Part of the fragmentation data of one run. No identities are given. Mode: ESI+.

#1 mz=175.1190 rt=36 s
# Top
107.0007 / 116.0061 / 158.0822
# High
97.9952 / 137.0020
# Mid
76.9984 / 84.0454 / 86.0033 / 98.9927 / 107.9991 / 117.0036 / 129.1018 / 130.0502 / 134.9576 / 138.0023 / 159.0865
# Low
108.9968 / 146.0079

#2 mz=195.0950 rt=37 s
# Top
138.0672
# High
133.9502 / 134.9564
# Mid
97.9931 / 106.9993 / 113.9649 / 116.0086 / 118.9261 / 136.9310 / 139.0704
# Low
72.9349 / 110.0735 / 111.9857 / 113.9410 / 136.9468 / 137.0023 / 152.9506 / 155.9763

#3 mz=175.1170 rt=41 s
# Top
107.0004 / 116.0065
# High
97.9953 / 134.9558 / 137.0013 / 158.0821
# Mid
67.9924 / 76.9970 / 79.0234 / 84.0457 / 86.0038 / 98.9957 / 107.9991 / 117.0049 / 129.1045 / 130.0495 / 146.0094
# Low
108.9951

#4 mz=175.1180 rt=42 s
# Top
158.0821
# High
84.0450 / 129.1030
# Mid
130.0503 / 159.0847
# Low
85.0477 / 107.0008 / 116.0052 / 130.0869 / 130.1046

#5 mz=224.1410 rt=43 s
# Top
165.0557
# High
93.0704 / 121.0652
# Mid
79.0545 / 97.0285 / 119.0498 / 148.9563 / 166.0577
# Low
58.0655 / 60.0810 / 91.0536 / 94.0756 / 130.0504 / 136.0766 / 137.0793 / 146.9973 / 150.9516 / 167.0584

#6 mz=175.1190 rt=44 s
# Top
158.0820
# High
84.0449 / 129.1031
# Mid
130.0507 / 159.0848
# Low
107.0002 / 116.0060 / 130.0869 / 130.1055

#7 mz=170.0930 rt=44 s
# Top
152.0716
# High
134.0610
# Mid
153.0748
# Low
124.0759 / 135.0634 / 152.1071

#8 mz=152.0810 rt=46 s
# Top
134.0608
# Mid
72.9372 / 113.9639 / 124.0751 / 135.0638
# Low
79.0542 / 96.0823 / 106.0659

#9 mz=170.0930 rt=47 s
# Top
152.0713
# High
134.0610
# Mid
96.9615 / 128.9507 / 153.0744
# Low
124.0759 / 135.0640

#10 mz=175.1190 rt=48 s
# Top
107.0008 / 116.0062 / 158.0818
# High
84.0449 / 97.9943 / 130.0494 / 137.0034
# Mid
76.9982 / 79.0212 / 86.0055 / 98.9905 / 99.9908 / 107.9984 / 129.1039 / 130.0886 / 134.9570 / 137.9968 / 159.0848

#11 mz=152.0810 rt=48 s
# Top
134.0610
# High
72.9377 / 113.9648
# Mid
96.0816 / 106.0666 / 124.0764 / 135.0635
# Low
79.0540 / 108.0465 / 114.9659 / 132.9422

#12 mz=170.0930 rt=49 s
# Top
152.0715
# High
134.0608
# Mid
96.9616 / 128.9521 / 153.0754
# Low
89.9398 / 112.9569 / 124.0776 / 130.9673 / 135.0642

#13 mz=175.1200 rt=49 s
# Top
107.0005 / 116.0068
# High
97.9946 / 134.9573 / 137.0027 / 158.0818
# Mid
67.9950 / 76.9990 / 79.0209 / 84.0441 / 86.0044 / 116.9680 / 117.0032 / 129.1030 / 130.0511 / 146.0097 / 158.9604
# Low
107.9985

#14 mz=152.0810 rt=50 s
# Top
113.9646 / 134.0606
# High
72.9373
# Mid
108.0442 / 124.0766 / 135.0316 / 135.0639 / 136.0411
# Low
70.9588 / 71.9550 / 81.0541 / 93.0350 / 96.0800 / 102.9307 / 106.0673 / 111.9681 / 112.9740 / 125.0237

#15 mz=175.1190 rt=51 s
# Top
106.9999 / 116.0064
# High
97.9947 / 134.9570 / 137.0030 / 158.0814
# Mid
76.9987 / 84.0454 / 86.0023 / 96.9616 / 107.9986 / 117.0041 / 129.1030 / 130.0524 / 130.0867 / 138.0000
# Low
108.9985 / 117.9334

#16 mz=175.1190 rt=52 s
# Top
97.9944 / 107.0008 / 116.0064
# High
134.9564 / 137.0022 / 158.0810
# Mid
76.9991 / 84.0444 / 86.0053 / 96.9606 / 98.9920 / 107.9995 / 116.9751 / 117.0037 / 117.9364 / 129.1019 / 130.0489 / 149.0255

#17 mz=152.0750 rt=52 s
# Top
72.9377 / 113.9643 / 134.0608 / 135.0314
# High
152.0735
# Mid
102.9287 / 110.0356 / 111.9700 / 124.0768 / 135.0639
# Low
96.0820 / 110.0431 / 114.9662 / 125.0250 / 132.9442 / 134.9399 / 136.0339 / 136.9261

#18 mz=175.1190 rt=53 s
# Top
107.0009 / 116.0057
# High
84.0447 / 97.9947 / 134.9554 / 158.0827
# Mid
58.9888 / 76.9987 / 86.0041 / 96.9601 / 117.0069 / 117.9358 / 129.1053 / 137.0032 / 138.0026 / 149.0252 / 159.0844
# Low
98.9933

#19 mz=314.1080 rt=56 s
# Top
136.0625
# High
97.0293
# Mid
137.0649 / 296.0816
# Low
143.0175 / 161.0265 / 164.0570 / 178.0724 / 179.0370 / 248.0782 / 250.0968

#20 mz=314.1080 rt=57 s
# Top
136.0630
# High
97.0290
# Mid
137.0665 / 296.0803
# Low
137.0565 / 143.0168 / 153.0178 / 161.0268 / 164.0567 / 178.0734 / 179.0392 / 248.0774

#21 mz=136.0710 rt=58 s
# Top
97.9957 / 98.9619 / 107.0009 / 116.0069
# High
76.9969 / 86.0030 / 91.0534 / 96.9600 / 98.9873 / 119.0520
# Mid
79.0235 / 107.9917 / 108.9938 / 110.0792 / 116.0173 / 119.0363 / 121.0314 / 121.9703

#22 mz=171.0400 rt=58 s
# Top
96.9615 / 152.0714
# High
89.9404 / 109.0292 / 112.9568 / 128.9516 / 130.9671 / 134.0609 / 153.0198
# Mid
81.0325 / 107.0140 / 125.0240 / 127.0406 / 129.9542 / 131.9322 / 135.0660 / 153.0744 / 158.0832

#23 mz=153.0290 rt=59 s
# Top
113.9639
# High
72.9372 / 125.0243 / 134.0602
# Mid
79.0185 / 107.0007 / 107.0145 / 116.0057 / 135.0627
# Low
70.9415 / 70.9570 / 97.0300 / 97.9929 / 111.9692 / 114.9654 / 124.0735 / 126.0294 / 150.9529

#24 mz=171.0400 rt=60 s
# Top
152.0712 / 153.0191
# High
89.9402 / 96.9616 / 109.0287 / 112.9564 / 125.0228 / 127.0395 / 128.9505 / 130.9673 / 134.0607
# Mid
81.0338 / 97.9629 / 107.0121 / 131.9303 / 135.0088 / 153.0719 / 158.0813

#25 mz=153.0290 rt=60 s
# Top
72.9373 / 113.9641 / 125.0243
# High
79.0184 / 134.0603
# Mid
107.0003 / 107.0148 / 111.9678 / 111.9831 / 114.9659 / 116.0069 / 126.0263
# Low
70.9569 / 97.0283 / 97.9952 / 112.9710 / 124.0752 / 143.0343

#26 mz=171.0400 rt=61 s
# Top
109.0291 / 152.0715 / 153.0192
# High
89.9408 / 96.9614 / 107.0133 / 112.9577 / 125.0242 / 127.0387 / 128.9520 / 130.9667
# Mid
81.0346 / 131.9304 / 134.0607 / 135.0091 / 153.0738 / 154.0216 / 158.0828

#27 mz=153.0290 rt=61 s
# Top
72.9377 / 113.9645 / 125.0238
# High
79.0185 / 134.0608
# Mid
97.0299 / 107.0126 / 111.9790 / 114.9667 / 116.0059 / 126.0279
# Low
97.9940 / 107.0007 / 111.9655 / 115.9628 / 135.0640 / 143.0345 / 150.9535

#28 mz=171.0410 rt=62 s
# Top
109.0292 / 153.0191
# High
96.9618 / 107.0138 / 112.9565 / 125.0240 / 127.0398 / 152.0712
# Mid
81.0340 / 89.9403 / 128.9509 / 130.9666 / 134.0602 / 135.0079 / 153.0741 / 154.0235
# Low
128.0438 / 131.9317

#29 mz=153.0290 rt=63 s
# Top
113.9646 / 125.0240
# High
72.9376 / 79.0189 / 134.0600
# Mid
97.0281 / 106.9992 / 107.0130 / 126.0288
# Low
70.9580 / 80.0194 / 110.0356 / 111.9670 / 111.9865 / 114.9649 / 116.0045 / 139.0000 / 143.0336

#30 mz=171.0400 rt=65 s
# Top
109.0291 / 153.0191
# High
107.0130 / 125.0237 / 127.0396
# Mid
81.0342 / 96.9619 / 112.9573 / 128.9508 / 130.9665 / 135.0086 / 152.0706 / 154.0212
# Low
89.9408 / 110.0332 / 126.0267 / 128.0431 / 134.0608

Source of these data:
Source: Camellia sinensis
Material: green tea
Dataset: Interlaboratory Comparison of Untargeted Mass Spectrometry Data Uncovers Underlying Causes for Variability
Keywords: natural products, green tea, comparison
